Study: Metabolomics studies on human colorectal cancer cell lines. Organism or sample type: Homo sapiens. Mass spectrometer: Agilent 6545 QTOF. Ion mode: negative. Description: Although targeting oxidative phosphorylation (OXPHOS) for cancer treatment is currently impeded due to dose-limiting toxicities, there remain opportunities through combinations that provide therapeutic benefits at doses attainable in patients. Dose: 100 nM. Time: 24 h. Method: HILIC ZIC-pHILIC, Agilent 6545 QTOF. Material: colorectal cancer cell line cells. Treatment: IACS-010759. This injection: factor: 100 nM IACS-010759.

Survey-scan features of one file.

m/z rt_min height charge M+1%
352.098 10.55 9.3e3 - -
342.025 10.55 3.6e3 - -
233.039 10.55 3.2e3 - -
339.221 10.55 2.6e3 - -
418.099 10.56 3.6e3 - -
258.940 10.57 3.5e3 - -
173.958 10.57 2.1e3 - -
138.000 10.61 2.4e3 - -
189.036 10.64 2.8e3 - -
353.101 10.64 2.7e3 - -
189.033 10.66 2.7e3 - -
188.052 10.67 3.4e3 - -
149.061 10.67 2.2e3 - -
418.099 10.68 3.9e3 - -
133.992 10.68 2.1e3 - -
111.019 10.69 4.5e3 - -
193.067 10.69 4.0e3 - -
111.034 10.70 2.3e3 - -
306.058 10.70 2.2e3 - -
373.088 10.73 2.7e3 - -
253.017 10.73 2.6e3 - -
120.053 10.75 4.6e3 - -
193.050 10.77 7.9e3 - -
436.110 10.77 3.0e3 - -
265.147 10.77 2.6e3 - -
353.101 10.78 2.5e3 - -
330.980 10.79 5.7e3 - -
74.025 10.82 3.1e3 - -
562.900 10.82 3.1e3 - -
344.097 10.83 3.3e3 - -
231.004 10.84 5.2e3 - -
116.035 10.85 5.6e3 - -
189.042 10.85 2.7e3 - -
116.049 10.85 2.5e3 - -
247.456 10.86 3.0e3 - -
98.025 10.87 3.1e3 - -
138.001 10.87 2.7e3 - -
603.985 10.90 2.7e3 - -
161.064 10.93 2.9e3 - -
287.989 10.93 2.5e3 - -
